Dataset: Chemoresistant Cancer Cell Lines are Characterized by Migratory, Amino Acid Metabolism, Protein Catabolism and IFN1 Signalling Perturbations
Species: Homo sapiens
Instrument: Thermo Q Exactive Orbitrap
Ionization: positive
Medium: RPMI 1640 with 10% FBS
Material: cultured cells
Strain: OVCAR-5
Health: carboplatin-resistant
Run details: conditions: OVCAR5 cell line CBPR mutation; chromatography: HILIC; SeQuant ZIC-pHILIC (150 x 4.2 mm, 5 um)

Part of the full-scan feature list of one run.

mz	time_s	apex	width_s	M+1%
212.129	797	9.5e5	13	-
147.027	797	6.2e5	52	-
143.081	797	6.0e5	15	-
145.001	798	2.5e6	11	-
147.076	798	8.0e5	16	-
206.066	799	7.8e5	12	-
950.930	800	1.0e6	5	-
236.150	800	1.0e6	15	-
188.055	801	1.0e6	10	-
500.713	801	7.9e5	29	-
119.090	801	7.2e5	36	-
144.964	801	2.2e6	5	-
146.963	801	1.1e6	10	-
950.709	801	9.1e5	8	-
351.158	801	8.8e5	15	-
145.025	801	7.6e5	14	-
145.004	802	2.4e6	4	-
176.092	802	1.2e6	32	-
147.001	802	1.1e6	14	-
332.147	803	1.2e6	13	-
488.177	803	7.4e5	13	-
383.217	803	6.5e5	47	-
144.935	804	1.1e6	55	-
951.375	804	5.6e5	7	-
855.937	805	6.7e5	6	-
201.576	806	5.7e5	5	-
244.079	807	2.5e6	22	-
193.095	807	6.0e5	16	-
272.134	808	2.3e6	14	-
145.001	808	2.2e6	9	-
219.027	808	1.8e6	19	-
163.060	808	1.8e6	16	-
144.967	808	1.7e6	27	-
212.129	808	1.5e6	6	-
212.068	808	1.5e6	9	-
255.107	808	9.9e5	12	-
203.073	808	8.8e5	5	-
227.187	808	7.2e5	18	-
258.155	808	6.2e5	6	-
212.056	809	1.2e6	5	-
204.097	809	5.6e5	8	-
274.092	810	1.5e6	15	-
761.192	810	8.0e5	19	-
117.066	810	7.8e5	15	-
127.039	811	3.4e6	15	-
415.144	811	1.8e6	22	-
203.033	811	1.1e6	16	-
225.035	811	6.6e5	15	-
178.040	811	5.5e5	20	-
97.028	812	7.9e5	8	-
381.101	812	7.3e5	10	-
204.087	812	1.9e6	15	-
144.963	812	1.7e6	6	-
132.066	812	1.4e6	15	-
149.023	812	8.3e5	10	-
146.996	812	7.8e5	6	-
332.095	813	2.3e6	13	-
292.103	813	1.7e6	12	-
85.028	813	1.5e6	16	-
288.253	813	1.5e6	52	-
386.146	813	1.3e6	13	-
145.031	813	7.7e5	16	-
375.198	813	7.5e5	15	-
162.076	813	7.4e5	10	-
168.069	813	7.0e5	8	-
86.096	813	6.4e5	22	-
506.708	813	6.3e5	11	-
675.105	814	1.2e6	8	-
395.215	814	6.9e5	6	-
356.279	814	6.8e5	41	-
888.142	814	6.1e5	11	-
542.069	815	3.4e6	15	23
233.107	815	3.3e6	13	18
136.062	815	1.4e6	15	-
220.064	815	1.3e6	11	-
98.984	815	7.1e5	5	-
212.074	816	2.3e6	64	-
348.070	816	1.3e6	22	-
524.058	816	9.3e5	10	-
229.118	816	7.6e5	13	-
856.140	816	5.6e5	6	-
241.130	817	7.5e5	5	-
205.118	818	2.0e6	11	-
428.036	818	1.4e6	15	-
212.129	818	1.0e6	7	-
186.077	818	9.4e5	7	-
187.108	818	6.9e5	7	-
708.079	819	1.5e6	17	-
386.119	819	6.4e5	9	-
284.134	820	2.4e6	19	-
353.075	820	1.3e6	13	-
667.123	820	8.5e5	10	-
168.077	822	1.4e6	21	-
146.081	822	1.0e6	22	-
103.959	822	8.7e5	19	-
260.223	822	7.4e5	7	-
446.160	823	2.3e6	12	-
460.156	823	2.2e6	9	-
405.209	823	1.3e6	16	-
86.096	824	2.4e6	10	-
